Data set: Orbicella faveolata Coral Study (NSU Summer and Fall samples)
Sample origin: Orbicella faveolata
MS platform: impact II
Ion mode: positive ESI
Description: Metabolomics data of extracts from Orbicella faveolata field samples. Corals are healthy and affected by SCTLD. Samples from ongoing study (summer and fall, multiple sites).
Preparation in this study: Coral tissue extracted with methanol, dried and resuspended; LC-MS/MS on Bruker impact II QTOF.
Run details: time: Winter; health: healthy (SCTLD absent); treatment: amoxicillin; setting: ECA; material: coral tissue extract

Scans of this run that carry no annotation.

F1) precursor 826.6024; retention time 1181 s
m/z 86.0962 (4) 104.1069 (31) 132.1017 (12) 184.0732 (100) 185.0764 (9) 823.5740 (5) 823.6321 (5) 824.5787 (5) 824.6448 (10) 826.5999 (46).

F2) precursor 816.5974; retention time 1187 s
m/z 86.0964 (5) 104.1069 (100) 105.1107 (5) 132.1017 (37) 178.1078 (5) 184.0732 (25) 798.5840 (9) 814.5781 (7) 816.5947 (70).

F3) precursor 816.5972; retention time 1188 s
m/z 86.0963 (5) 104.1071 (100) 132.1018 (35) 178.1079 (5) 184.0735 (25) 798.5860 (9) 814.5788 (10) 816.5954 (80).

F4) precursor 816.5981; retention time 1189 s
m/z 86.0966 (5) 104.1070 (100) 132.1018 (39) 178.1080 (5) 184.0734 (27) 798.5862 (9) 799.5887 (5) 814.5795 (12) 816.5947 (83).

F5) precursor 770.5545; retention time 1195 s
m/z 86.0969 (5) 104.1071 (100) 132.1017 (31) 178.1079 (7) 184.0735 (48) 768.5857 (8) 770.5538 (50).

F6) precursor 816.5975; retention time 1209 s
m/z 86.0961 (4) 104.1069 (100) 132.1016 (33) 178.1078 (4) 184.0733 (32) 305.2104 (6) 372.3853 (5) 798.5822 (6) 814.5795 (10) 816.5937 (74).

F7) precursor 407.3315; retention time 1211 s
m/z 81.0708 (4) 83.0858 (3) 95.0859 (6) 97.0651 (3) 109.1009 (5) 155.0860 (4) 157.1006 (6) 170.1087 (4) 171.1163 (6) 173.0957 (11) 181.1015 (4) 183.1163 (7) 195.1172 (9) 197.1317 (6) 199.1123 (3) 209.1315 (7) 214.1355 (10) 228.1501 (4) 241.1584 (4) 253.1584 (5) 268.1812 (7) 407.3290 (100).

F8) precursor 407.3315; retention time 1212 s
m/z 83.0847 (4) 95.0857 (6) 97.0644 (5) 109.1013 (10) 123.1161 (5) 157.1009 (5) 171.1171 (6) 173.0961 (9) 181.1002 (5) 183.1170 (7) 195.1176 (5) 197.1318 (6) 209.1326 (7) 214.1352 (11) 227.1423 (5) 241.1594 (6) 268.1815 (5) 407.3303 (100).

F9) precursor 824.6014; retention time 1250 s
m/z 86.0960 (4) 104.1069 (100) 132.1018 (34) 178.1073 (6) 184.0730 (31) 822.5823 (12) 824.6014 (79).

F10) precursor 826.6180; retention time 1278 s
m/z 104.1069 (83) 105.1107 (5) 132.1017 (29) 184.0733 (28) 826.6152 (100).

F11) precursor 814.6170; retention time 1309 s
m/z 104.1068 (4) 184.0737 (18) 814.6169 (100).

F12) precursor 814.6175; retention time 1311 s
m/z 104.1067 (4) 184.0734 (16) 811.6215 (6) 814.6157 (100).

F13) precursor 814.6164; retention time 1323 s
m/z 86.0966 (5) 104.1070 (64) 132.1024 (17) 184.0738 (29) 814.6169 (100).

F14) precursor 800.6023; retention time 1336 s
m/z 86.0964 (5) 104.1069 (100) 132.1019 (32) 178.1078 (6) 184.0734 (43) 185.0765 (6) 800.6010 (56).

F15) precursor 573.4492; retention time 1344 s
m/z 184.0743 (4) 571.4688 (11) 573.4470 (100).

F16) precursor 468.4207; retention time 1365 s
m/z 81.0701 (5) 83.0851 (9) 97.1016 (14) 468.4194 (100).

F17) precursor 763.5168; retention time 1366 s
m/z 101.0709 (100) 102.0744 (4) 104.1072 (4) 236.1492 (6) 760.6083 (11) 761.6110 (12).

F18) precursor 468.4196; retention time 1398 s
m/z 81.0697 (6) 83.0855 (13) 97.1016 (12) 184.2072 (5) 468.4199 (100).

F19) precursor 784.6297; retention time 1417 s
m/z 184.0734 (100) 185.0768 (5) 236.1495 (4) 259.2423 (5) 276.2688 (41) 277.2721 (8) 294.2786 (4) 328.3215 (5) 522.3781 (5) 604.5642 (9) 766.5750 (7) 766.6168 (21) 767.6207 (10).

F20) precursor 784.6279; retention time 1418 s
m/z 184.0736 (100) 185.0772 (6) 276.2689 (38) 277.2722 (7) 522.3796 (4) 604.5653 (9) 766.5758 (8) 766.6160 (18) 767.6204 (9).

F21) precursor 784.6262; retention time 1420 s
m/z 184.0735 (100) 185.0770 (6) 276.2691 (27) 277.2721 (5) 604.5663 (6) 766.5757 (7) 766.6165 (14) 767.6199 (6).
